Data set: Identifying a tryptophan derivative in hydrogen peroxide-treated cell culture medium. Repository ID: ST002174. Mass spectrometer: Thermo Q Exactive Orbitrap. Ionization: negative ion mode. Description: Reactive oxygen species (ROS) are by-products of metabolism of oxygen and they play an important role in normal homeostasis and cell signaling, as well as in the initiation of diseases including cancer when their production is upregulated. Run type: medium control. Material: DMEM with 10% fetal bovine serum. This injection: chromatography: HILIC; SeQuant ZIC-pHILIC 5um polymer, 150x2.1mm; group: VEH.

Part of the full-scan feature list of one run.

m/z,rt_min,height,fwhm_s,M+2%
165.0556,10.85,8.2e4,10,-
94.9960,10.85,6.8e4,41,-
121.0040,10.85,3.6e4,7,-
88.0241,10.85,3.0e4,15,-
295.1024,10.85,2.9e4,10,-
200.0534,10.85,2.5e4,13,-
185.1539,10.85,2.3e4,53,-
376.1014,10.85,2.1e4,12,-
258.9209,10.85,1.8e4,25,-
286.9120,10.88,5.9e4,15,-
93.0447,10.88,4.1e4,19,-
89.0363,10.88,3.8e4,13,-
288.9090,10.88,2.8e4,14,-
146.9649,10.88,2.1e4,14,-
212.0203,10.88,2.0e4,9,-
134.9598,10.88,1.8e4,33,-
162.0692,10.90,9.4e4,20,-
174.9539,10.90,5.0e4,17,-
156.9420,10.90,4.0e4,15,-
194.9392,10.90,3.7e4,12,-
137.0346,10.90,3.7e4,48,-
122.9664,10.90,1.9e4,13,-
166.9565,10.90,1.9e4,17,-
210.0191,10.90,1.8e4,11,-
176.0433,10.93,1.1e5,12,-
241.0115,10.93,8.3e4,11,-
116.9274,10.93,7.0e4,12,-
91.0493,10.93,6.4e4,11,-
194.9052,10.93,5.3e4,11,-
162.0755,10.93,4.6e4,23,-
268.1037,10.93,4.1e4,9,-
88.0542,10.93,3.4e4,10,-
140.9646,10.93,3.0e4,18,-
313.9310,10.93,2.9e4,13,-
146.0299,10.93,2.6e4,11,-
110.0713,10.93,2.1e4,21,-
298.9898,10.93,1.8e4,8,-
154.9464,10.95,1.2e5,17,-
164.9801,10.95,1.2e5,13,-
235.9532,10.95,9.1e4,18,-
185.0546,10.95,8.9e4,12,-
173.9567,10.95,7.0e4,15,-
118.0791,10.95,2.1e4,15,-
156.9809,10.95,2.0e4,15,-
359.1198,10.97,1.7e5,10,-
334.1258,10.97,1.5e5,15,-
343.1369,10.97,1.4e5,15,-
82.9530,10.97,8.1e4,28,-
141.0159,10.97,8.0e4,13,-
232.9243,10.97,6.2e4,15,-
139.9835,10.97,5.6e4,13,-
328.0275,10.97,4.3e4,17,-
337.0389,10.97,3.8e4,18,-
84.9501,10.97,3.1e4,29,-
201.0373,10.97,3.0e4,13,-
155.0583,10.97,2.8e4,23,-
239.0225,10.97,2.5e4,10,-
143.0340,10.99,1.5e5,17,-
91.0290,10.99,8.7e4,13,-
85.0284,10.99,6.6e4,34,-
141.0034,10.99,6.2e4,13,-
81.0447,10.99,6.1e4,166,-
236.0771,10.99,5.5e4,21,-
82.0287,10.99,5.0e4,138,-
153.0159,10.99,4.1e4,12,-
118.0400,10.99,3.8e4,8,-
171.0669,10.99,3.7e4,15,-
149.0451,10.99,2.6e4,11,-
100.0555,10.99,2.4e4,20,-
95.0127,10.99,2.2e4,15,-
146.0714,10.99,2.1e4,12,-
336.8986,10.99,2.0e4,26,-
142.9952,10.99,1.9e4,11,-
266.0881,11.01,9.9e4,13,-
172.8312,11.01,6.8e4,6,-
174.8282,11.01,6.2e4,6,-
293.0103,11.01,5.1e4,15,-
174.8263,11.01,4.1e4,9,-
254.0635,11.01,2.5e4,8,-
216.9716,11.01,2.0e4,10,-
119.0339,11.03,1.4e5,17,-
336.1415,11.03,3.0e4,8,-
288.0759,11.05,1.0e5,8,-
95.9750,11.05,7.6e4,10,-
233.0687,11.05,6.6e4,12,-
191.0658,11.05,6.4e4,11,-
232.0814,11.05,4.8e4,8,-
327.1303,11.05,4.0e4,8,-
244.0815,11.05,3.9e4,8,-
212.0526,11.05,3.8e4,10,-
331.0687,11.05,3.7e4,12,-
345.1287,11.05,3.7e4,9,-
170.9960,11.05,3.6e4,36,-
352.1241,11.05,3.2e4,10,-
188.0556,11.05,3.0e4,10,-
281.9777,11.05,2.8e4,10,-
402.0215,11.05,2.7e4,9,-
373.0069,11.05,2.5e4,14,-
186.0514,11.05,2.3e4,12,-
237.0822,11.05,2.2e4,10,-
